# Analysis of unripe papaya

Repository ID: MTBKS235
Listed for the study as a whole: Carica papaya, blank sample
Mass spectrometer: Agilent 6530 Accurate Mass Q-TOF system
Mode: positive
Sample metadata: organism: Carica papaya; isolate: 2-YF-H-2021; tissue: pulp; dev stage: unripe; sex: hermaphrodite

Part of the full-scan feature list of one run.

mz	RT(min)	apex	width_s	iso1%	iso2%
182.979	12.26	1.9e3	8	-	-
130.963	12.26	1.5e3	2	-	-
111.010	12.26	2.6e3	87	-	-
140.954	12.27	1.7e3	16	-	-
128.951	12.27	1.6e3	13	-	-
152.037	12.29	1.5e3	4	-	-
133.067	12.31	1.8e3	46	-	-
151.951	12.32	1.6e3	2	-	-
153.948	12.33	1.5e3	24	-	-
112.006	12.35	2.4e3	53	-	-
152.037	12.38	1.6e3	15	-	-
182.982	12.41	1.4e3	2	-	-
116.054	12.42	1.3e3	3	-	-
151.950	12.43	2.0e3	8	-	-
203.055	12.43	1.4e3	3	-	-
130.966	12.43	1.4e3	16	-	-
128.025	12.44	1.8e3	44	-	-
149.952	12.46	3.4e3	36	-	-
232.983	12.47	1.5e3	2	-	-
158.005	12.47	1.4e3	2	-	-
158.000	12.48	1.5e3	6	-	-
129.021	12.48	1.4e3	8	-	-
168.050	12.51	3.7e3	65	-	-
140.954	12.53	1.4e3	6	-	-
158.000	12.55	1.9e3	3	-	-
182.977	12.56	1.5e3	6	-	-
185.064	12.57	1.3e3	16	-	-
158.003	12.58	1.6e3	3	-	-
149.044	12.58	2.6e3	51	-	-
232.979	12.61	2.0e3	14	-	-
152.036	12.63	1.3e3	12	-	-
168.052	12.63	3.1e3	2	-	-
149.044	12.64	2.3e3	23	-	-
182.979	12.66	1.6e3	2	-	-
182.974	12.68	1.5e3	4	-	-
112.008	12.73	1.7e3	2	-	-
140.954	12.73	1.6e3	10	-	-
203.051	12.74	1.3e3	6	-	-
223.988	12.75	1.4e3	26	-	-
232.978	12.77	1.7e3	5	-	-
129.020	12.78	1.3e3	11	-	-
158.001	12.79	1.8e3	25	-	-
384.247	12.80	2.8e3	7	-	-
232.980	12.82	1.4e3	27	-	-
151.949	12.82	1.8e3	42	-	-
153.949	12.84	1.4e3	9	-	-
182.980	12.86	1.6e3	3	-	-
223.989	12.86	1.3e3	4	-	-
384.249	12.89	3.5e3	10	25	-
130.965	12.89	1.7e3	35	-	-
223.986	12.92	1.5e3	7	-	-
367.149	12.96	1.8e3	13	-	-
223.989	12.97	1.5e3	7	-	-
384.251	12.98	2.5e3	11	-	-
140.953	12.99	1.4e3	15	-	-
367.146	13.01	1.6e3	1	-	-
182.977	13.01	1.5e3	12	-	-
152.036	13.03	1.5e3	47	-	-
153.949	13.03	1.3e3	38	-	-
367.148	13.04	1.9e3	8	-	-
122.963	13.09	2.2e3	28	-	-
133.067	13.11	1.3e3	11	-	-
158.002	13.12	1.5e3	7	-	-
367.151	13.15	1.5e3	2	-	-
140.955	13.16	1.5e3	10	-	-
140.954	13.24	1.5e3	1	-	-
384.251	13.26	1.3e3	6	-	-
140.955	13.29	1.3e3	3	-	-
96.961	13.31	1.4e3	8	-	-
151.951	13.32	1.5e3	2	-	-
149.045	13.34	1.3e3	13	-	-
128.024	13.35	1.3e3	20	-	-
151.949	13.35	1.9e3	51	-	-
140.958	13.39	1.4e3	3	-	-
140.954	13.42	1.4e3	6	-	-
223.989	13.44	1.5e3	35	-	-
158.002	13.44	1.9e3	34	-	-
149.952	13.45	2.7e3	31	-	-
140.954	13.46	1.4e3	8	-	-
182.977	13.48	1.6e3	8	-	-
149.952	13.56	2.9e3	87	-	-
96.961	13.57	1.4e3	18	-	-
130.965	13.59	1.4e3	2	-	-
168.050	13.60	3.3e3	94	-	-
140.955	13.60	1.6e3	11	-	-
128.026	13.63	1.5e3	4	-	-
223.988	13.69	1.4e3	3	-	-
130.965	13.70	1.4e3	31	-	-
300.095	13.73	3.6e3	7	-	-
182.976	13.74	1.3e3	3	-	-
922.010	13.75	2.2e3	21	-	-
117.091	13.79	3.9e3	8	-	-
296.170	13.80	4.0e3	7	-	-
301.124	13.81	3.4e3	7	-	-
182.973	13.81	1.3e3	1	-	-
317.099	13.82	1.8e3	8	-	-
140.956	13.83	1.5e3	2	-	-
158.001	13.85	2.0e3	15	-	-
434.239	13.86	1.4e3	9	-	-
223.988	13.86	1.5e3	11	-	-
182.972	13.86	1.3e3	1	-	-
159.090	13.87	1.5e3	5	-	-
153.950	13.87	1.3e3	8	-	-
182.976	13.89	1.5e3	4	-	-
146.060	13.91	1.4e3	9	-	-
313.210	13.91	1.3e3	7	-	-
122.964	13.92	2.2e3	64	-	-
158.003	13.94	1.5e3	1	-	-
274.199	13.97	3.8e3	5	-	-
128.025	13.99	1.3e3	10	-	-
135.101	14.00	1.5e3	31	-	-
158.003	14.02	1.8e3	5	-	-
223.987	14.03	1.3e3	10	-	-
182.978	14.06	1.3e3	1	-	-
158.004	14.09	1.4e3	1	-	-
140.954	14.15	1.6e3	24	-	-
96.961	14.16	1.4e3	43	-	-
128.952	14.18	1.3e3	10	-	-
218.101	14.19	2.1e3	7	-	-
152.036	14.21	1.5e3	4	-	-
420.248	14.21	1.6e3	7	-	-
97.968	14.23	2.4e3	62	-	-
158.001	14.25	2.0e3	32	-	-
151.950	14.25	1.5e3	15	-	-
182.972	14.28	1.3e3	6	-	-
223.989	14.32	1.7e3	12	-	-
142.999	14.33	2.2e3	3	-	-
143.001	14.35	2.2e3	10	-	-
59.050	14.36	2.8e3	38	-	-
135.101	14.38	2.0e3	28	-	-
420.254	14.41	2.8e3	1	-	-
256.191	14.41	1.5e3	5	-	-
151.948	14.43	1.5e3	14	-	-
140.953	14.49	1.6e3	20	-	-
130.964	14.51	1.5e3	36	-	-
155.153	14.61	3.9e3	7	-	-
128.025	14.63	1.3e3	23	-	-
223.987	14.65	1.7e3	21	-	-
151.951	14.66	1.6e3	1	-	-
182.971	14.67	1.4e3	3	-	-
149.043	14.67	1.4e3	4	-	-
300.202	14.70	2.7e3	3	-	-
114.091	14.70	1.5e3	11	-	-
283.176	14.71	1.3e3	3	-	-
223.986	14.72	1.4e3	3	-	-
143.000	14.73	2.2e3	27	-	-
385.230	14.74	3.4e3	6	31	-
158.002	14.75	1.9e3	23	-	-
223.986	14.78	1.7e3	4	-	-
143.002	14.83	2.1e3	2	-	-
135.101	14.83	1.5e3	8	-	-
385.231	14.84	1.5e3	3	-	-
151.947	14.85	2.2e3	3	-	-
140.953	14.85	1.4e3	16	-	-
158.964	14.86	4.4e3	78	-	-
182.972	14.87	1.3e3	7	-	-
360.162	14.92	1.8e3	3	-	-
365.119	14.92	1.5e3	5	-	-
163.073	14.93	1.3e3	3	-	-
140.955	14.95	1.3e3	2	-	-
413.282	14.96	1.4e3	4	-	-
223.988	14.97	1.5e3	14	-	-
114.091	14.97	1.3e3	16	-	-
135.101	14.99	1.7e3	10	-	-
149.044	15.05	1.4e3	15	-	-
418.244	15.05	2.9e3	5	-	-
312.167	15.06	2.7e3	5	21	-
140.953	15.06	1.5e3	5	-	-
182.979	15.07	1.4e3	1	-	-
223.986	15.11	1.3e3	2	-	-
158.002	15.14	1.6e3	9	-	-
149.043	15.18	1.5e3	7	-	-
300.201	15.19	1.4e3	4	-	-
223.989	15.20	1.4e3	3	-	-
300.200	15.22	1.6e3	4	-	-
418.240	15.22	1.6e3	7	-	-
122.964	15.22	2.2e3	65	-	-
223.988	15.22	1.6e3	4	-	-
254.172	15.32	2.5e3	2	-	-
254.174	15.34	2.7e3	6	20	-
223.986	15.35	1.8e3	8	-	-
111.010	15.36	1.8e3	27	-	-
182.972	15.38	1.3e3	18	-	-
140.956	15.39	1.4e3	3	-	-
140.953	15.39	1.3e3	16	-	-
149.043	15.41	1.4e3	11	-	-
223.988	15.45	1.5e3	9	-	-
182.971	15.49	1.4e3	2	-	-
140.952	15.49	1.3e3	1	-	-
168.049	15.51	3.0e3	47	-	-
391.159	15.51	3.5e3	4	19	-
344.224	15.52	3.2e3	2	-	-
666.297	15.53	2.7e3	2	36	-
182.972	15.55	1.4e3	4	-	-
158.001	15.58	1.6e3	22	-	-
193.141	15.60	1.4e3	6	-	-
152.035	15.61	1.3e3	3	-	-
140.954	15.63	1.4e3	25	-	-
152.068	15.66	1.4e3	4	-	-
151.949	15.68	1.3e3	10	-	-
